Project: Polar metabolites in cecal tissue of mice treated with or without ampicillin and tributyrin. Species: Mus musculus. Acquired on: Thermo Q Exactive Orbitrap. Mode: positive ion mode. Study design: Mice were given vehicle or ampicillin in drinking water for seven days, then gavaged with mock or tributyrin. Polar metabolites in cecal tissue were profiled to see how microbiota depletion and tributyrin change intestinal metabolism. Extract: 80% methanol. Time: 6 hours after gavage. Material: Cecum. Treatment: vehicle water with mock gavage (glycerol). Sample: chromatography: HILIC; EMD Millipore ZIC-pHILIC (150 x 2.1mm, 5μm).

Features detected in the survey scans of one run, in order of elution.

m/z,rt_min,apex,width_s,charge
239.128,2.31,4.1e5,16,1
163.075,2.31,2.8e5,23,-
184.073,2.31,2.6e5,25,-
158.154,2.31,1.3e5,16,-
228.171,2.31,1.1e5,12,-
288.253,2.31,1.1e5,14,-
234.185,2.31,9.9e4,20,-
793.556,2.32,7.6e5,18,-
827.597,2.32,4.6e5,28,-
713.607,2.32,3.9e5,23,-
302.196,2.34,1.5e5,16,-
271.227,2.34,1.2e5,12,-
207.159,2.34,1.2e5,12,-
256.227,2.34,9.3e4,26,-
300.180,2.34,8.1e4,18,-
286.165,2.34,8.0e4,16,-
129.091,2.34,7.2e4,27,-
299.161,2.34,7.1e4,7,-
263.149,2.34,6.8e4,14,-
279.195,2.34,6.5e4,25,-
309.227,2.34,6.3e4,11,-
779.540,2.35,7.7e5,19,-
852.608,2.35,4.9e5,21,-
578.373,2.35,4.2e5,12,-
690.542,2.35,3.7e5,18,-
753.524,2.35,2.8e5,19,-
113.060,2.37,2.3e5,14,-
198.160,2.37,2.2e5,12,-
219.123,2.37,2.1e5,11,-
274.084,2.37,1.8e5,12,-
236.149,2.37,1.5e5,11,-
242.211,2.37,1.3e5,14,-
351.217,2.37,1.2e5,36,-
280.175,2.37,1.0e5,12,-
274.165,2.37,1.0e5,18,-
307.248,2.37,1.0e5,12,-
342.212,2.37,9.7e4,14,-
272.149,2.37,9.0e4,16,-
234.149,2.37,8.7e4,14,-
260.149,2.37,7.5e4,14,-
257.057,2.37,7.3e4,12,-
446.295,2.38,7.2e5,16,-
803.599,2.38,4.7e5,16,-
804.608,2.38,4.1e5,18,-
791.625,2.38,2.5e5,18,-
279.232,2.40,7.0e5,14,1
267.159,2.40,3.7e5,25,1
251.185,2.40,2.9e5,14,-
402.270,2.40,2.1e5,16,-
316.175,2.40,1.0e5,23,-
295.190,2.40,1.0e5,25,-
144.102,2.40,9.6e4,21,-
284.207,2.40,8.9e4,16,-
328.196,2.40,8.6e4,12,-
71.049,2.40,8.4e4,18,-
346.222,2.40,7.7e4,18,-
214.155,2.40,7.5e4,11,-
180.159,2.40,7.4e4,12,-
260.168,2.40,6.8e4,9,-
255.123,2.40,6.7e4,18,-
240.180,2.40,6.4e4,7,-
105.033,2.40,6.4e4,11,-
716.522,2.41,6.7e5,23,-
702.541,2.41,5.6e5,14,-
743.540,2.41,5.5e5,19,-
534.348,2.41,5.4e5,14,-
738.506,2.41,4.2e5,16,-
475.341,2.41,4.1e5,14,-
651.535,2.41,2.9e5,9,-
548.364,2.41,2.6e5,9,-
453.299,2.41,2.4e5,18,-
277.216,2.43,5.0e5,23,1
123.080,2.43,4.4e5,20,-
358.243,2.43,3.3e5,14,1
314.217,2.43,3.3e5,14,-
211.133,2.43,3.0e5,16,-
195.138,2.43,2.9e5,16,-
97.065,2.43,2.7e5,16,-
283.154,2.43,2.5e5,21,-
184.144,2.43,2.2e5,11,-
201.160,2.43,2.1e5,12,-
318.191,2.43,2.0e5,21,-
298.186,2.43,2.0e5,12,-
211.096,2.43,2.0e5,11,-
101.060,2.43,1.9e5,25,-
173.117,2.43,1.9e5,27,-
232.191,2.43,1.8e5,12,-
213.148,2.43,1.8e5,16,-
99.044,2.43,1.7e5,27,-
153.091,2.43,1.7e5,20,-
251.164,2.43,1.7e5,23,-
181.122,2.43,1.7e5,21,-
149.060,2.43,1.6e5,26,-
121.101,2.43,1.5e5,41,-
143.107,2.43,1.4e5,48,-
285.170,2.43,1.4e5,29,-
125.096,2.43,1.3e5,50,-
246.170,2.43,1.3e5,16,-
379.248,2.43,1.2e5,16,-
151.112,2.43,1.2e5,29,-
197.117,2.43,1.2e5,20,-
311.185,2.43,1.1e5,23,-
111.080,2.43,1.1e5,27,-
269.138,2.43,1.1e5,23,-
265.143,2.43,1.0e5,25,-
169.122,2.43,1.0e5,29,-
191.128,2.43,1.0e5,12,-
73.065,2.43,1.0e5,23,-
367.211,2.43,9.6e4,30,-
302.160,2.43,9.0e4,16,-
242.175,2.43,8.8e4,12,-
288.180,2.43,7.9e4,16,-
245.138,2.43,7.9e4,30,-
95.049,2.43,7.6e4,30,-
284.170,2.43,7.2e4,9,-
197.154,2.43,7.1e4,23,-
401.262,2.43,6.8e4,11,-
396.150,2.43,6.8e4,7,-
179.107,2.43,6.5e4,29,-
328.233,2.43,6.3e4,14,-
490.322,2.44,7.6e5,16,-
720.552,2.44,7.4e5,21,1
728.521,2.44,7.0e5,18,1
825.582,2.44,3.3e5,16,-
715.544,2.44,2.9e5,11,-
183.102,2.46,6.2e5,13,1
214.180,2.46,4.6e5,16,1
229.143,2.46,4.1e5,21,1
218.139,2.46,3.4e5,13,-
246.152,2.46,2.4e5,9,1
141.091,2.46,1.8e5,29,-
169.086,2.46,1.6e5,20,-
220.133,2.46,1.6e5,12,-
270.191,2.46,1.4e5,20,-
87.044,2.46,1.3e5,36,-
280.139,2.46,1.3e5,13,-
137.096,2.46,1.3e5,23,-
325.201,2.46,1.1e5,30,-
127.075,2.46,1.0e5,32,-
179.143,2.46,1.0e5,25,-
179.128,2.46,1.0e5,11,-
223.118,2.46,9.9e4,11,-
312.253,2.46,9.8e4,16,-
263.113,2.46,9.4e4,11,-
253.180,2.46,8.9e4,30,-
302.232,2.46,8.4e4,12,-
240.144,2.46,8.3e4,11,-
285.206,2.46,7.7e4,21,-
262.165,2.46,7.6e4,21,-
157.086,2.46,7.4e4,30,-
193.122,2.46,7.3e4,34,-
370.258,2.46,6.7e4,16,-
273.170,2.46,6.4e4,16,-
840.573,2.47,5.1e5,21,-
700.527,2.47,4.8e5,18,-
490.285,2.47,2.3e5,13,-
215.175,2.49,4.9e5,13,1
200.164,2.49,3.9e5,16,-
290.160,2.49,2.6e5,14,-
109.101,2.49,2.6e5,44,-
297.242,2.49,2.5e5,30,1
115.075,2.49,2.5e5,23,-
235.190,2.49,2.3e5,11,-
278.160,2.49,1.9e5,13,-
293.211,2.49,1.9e5,44,-
201.112,2.49,1.7e5,14,-
154.134,2.49,1.5e5,11,-
336.202,2.49,1.3e5,16,-
171.101,2.49,1.3e5,23,-
209.117,2.49,1.3e5,20,-
171.149,2.49,1.2e5,23,-
215.128,2.49,1.1e5,20,-
186.149,2.49,1.1e5,18,-
328.248,2.49,1.1e5,23,-
109.065,2.49,1.0e5,29,-
187.144,2.49,1.0e5,14,-
292.175,2.49,9.9e4,25,-
99.080,2.49,9.8e4,46,-
139.075,2.49,9.4e4,27,-
180.102,2.49,9.3e4,14,-
263.200,2.49,8.9e4,11,-
146.118,2.49,8.1e4,9,-
369.227,2.49,7.4e4,29,-
127.112,2.49,7.2e4,21,-
307.190,2.49,7.1e4,29,-
113.096,2.49,7.0e4,28,-
301.165,2.49,7.0e4,23,-
226.165,2.49,7.0e4,9,-
194.118,2.49,6.4e4,18,-
257.138,2.49,6.3e4,32,-
466.335,2.50,7.9e5,18,-
459.280,2.50,5.1e5,13,-
625.518,2.50,5.0e5,20,1
819.598,2.50,4.3e5,7,-
708.544,2.50,3.6e5,7,-
853.614,2.50,3.1e5,11,-
688.453,2.50,2.7e5,16,-
597.487,2.50,2.3e5,16,-
577.518,2.50,2.2e5,20,-
480.298,2.50,1.5e5,9,-
